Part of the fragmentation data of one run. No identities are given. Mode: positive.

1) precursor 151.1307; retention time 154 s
[135.1039,100] [134.0972,64] [120.0798,58] [136.1052,37] [132.0035,26] [151.1303,24] [144.9241,15] [129.9600,12] [128.9749,12] [122.0988,11] [110.0067,10] [104.0062,10] [125.0299,10] [123.0926,10] [131.9322,10] [120.0382,9] [133.0845,7] [134.9414,5] [130.0099,5]

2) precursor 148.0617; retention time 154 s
[135.1032,100] [134.0967,58] [124.0147,25] [120.0791,18] [112.9571,14] [106.0014,13] [136.0371,13] [116.9361,12] [132.0033,11] [122.0570,10] [134.1243,10] [116.9705,9] [126.9667,9] [128.9840,7]

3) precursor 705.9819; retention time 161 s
[644.0071,100] [705.9800,25] [645.0098,20] [221.0822,15] [284.0106,14] [602.0082,13] [396.9464,13] [204.9698,12] [314.2072,11] [569.0066,10] [643.9477,10] [515.5010,10] [622.0283,10] [554.1790,9] [323.9225,9] [569.7902,9] [607.9570,9] [511.0868,9] [533.9314,8] [603.1478,8] [84.9144,8] [435.9786,8] [581.9876,8] [411.9102,7] [422.2458,7] [288.0293,7] [418.0848,7] [522.0056,7]

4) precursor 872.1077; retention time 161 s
[644.0075,100] [645.0031,23] [251.0797,19] [251.1272,14] [623.0356,10] [514.8957,9] [458.3436,8] [643.7507,8] [255.9279,7] [695.9861,7] [561.9221,7] [319.1903,6] [857.0563,6] [646.0129,6] [566.8581,6] [191.0948,6] [252.0868,6] [255.0785,6] [463.5007,5] [644.7610,5] [831.4690,5] [420.9014,5] [453.9741,5] [582.4054,5] [253.0768,4] [753.1780,4] [844.9517,4] [643.0591,4]

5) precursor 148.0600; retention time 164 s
[135.1035,100] [134.0947,53] [120.0779,16] [124.0128,16] [122.0944,13] [132.0016,12] [93.0698,11] [110.9690,11] [106.0088,9] [130.0099,9] [105.0561,8] [104.0082,7] [109.0985,6]

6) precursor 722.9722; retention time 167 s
[644.0079,100] [622.0163,20] [645.0103,15] [310.0759,14] [676.9026,14] [269.9452,13] [115.0221,13] [101.0040,12] [666.0728,12] [659.1365,12] [452.0638,11] [467.9330,11] [644.1296,11] [482.6978,11] [540.0051,11] [603.0306,10] [635.7272,10] [101.9724,10] [553.8840,9] [646.0049,9] [554.0105,9] [561.2289,8] [623.0307,8] [662.9792,8] [312.9597,8] [161.9875,7] [645.3778,7] [283.9201,7]

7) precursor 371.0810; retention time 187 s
[159.0104,100] [177.0222,99] [371.0805,63] [353.0682,58] [223.0264,52] [325.0737,42] [205.0154,41] [195.0312,33] [241.0391,31] [211.1453,29] [178.0232,27] [160.0152,18] [297.0630,15] [212.1431,14] [232.0421,13] [263.1013,12] [259.2497,11] [330.9911,11] [326.0750,11] [197.0895,10] [121.0279,10] [338.9942,10] [348.0728,10] [167.0132,9] [199.0749,9] [331.9591,9] [179.0324,9] [196.0402,9]

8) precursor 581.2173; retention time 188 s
[371.0792,100] [389.0888,78] [177.0209,77] [415.1528,65] [211.1440,59] [387.1553,41] [159.0129,39] [433.1662,36] [223.0295,32] [372.0832,31] [286.1173,29] [205.0179,27] [211.0386,22] [178.0272,21] [195.0341,20] [353.0687,20] [241.0384,18] [575.0876,17] [388.1495,17] [537.5519,16] [476.1395,16] [310.0828,15] [388.1848,15] [167.0106,15] [216.0276,15] [390.0883,14] [187.0046,14] [321.0561,14]

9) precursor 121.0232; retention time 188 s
[103.0541,100] [104.0601,19] [103.0322,10] [103.0766,10] [102.0456,9] [119.0481,7]

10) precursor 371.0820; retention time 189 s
[159.0111,100] [177.0208,86] [353.0689,77] [195.0324,61] [223.0254,57] [371.0797,55] [187.0032,19] [288.0469,17] [325.0702,15] [211.1444,14] [354.0729,13] [232.0298,11] [241.0347,11] [158.0068,11] [169.0227,11] [205.0182,11] [196.0410,10] [103.0109,10] [227.9975,10] [240.0034,10] [204.0703,10] [291.0804,9] [348.0791,9] [297.0492,9] [269.0759,9] [200.0222,9] [257.0975,9] [98.0930,8]

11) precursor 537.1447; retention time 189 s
[177.0216,100] [371.0802,90] [223.0277,41] [389.0894,40] [205.0157,35] [159.0117,34] [372.0815,30] [241.0380,26] [195.0318,19] [353.0679,15] [288.0480,13] [214.0212,10] [160.0139,9] [325.0708,9] [390.0924,7] [191.0207,6] [178.0241,5] [391.0903,5] [279.0718,5] [326.0765,5] [232.0316,5] [364.0861,5] [187.0064,4] [354.0730,4] [174.0217,4] [374.0746,4] [297.0552,4] [346.0659,4]

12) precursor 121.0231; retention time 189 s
[103.0548,100] [104.0593,23] [103.0099,9] [93.0946,8] [119.0611,7]

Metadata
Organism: Actinomyces naeslundii
Instrument: maXis
Material: bacterial culture extract
Time: 72 h
Medium: SHI medium
Study: Actinomyces naeslundi oral isolate
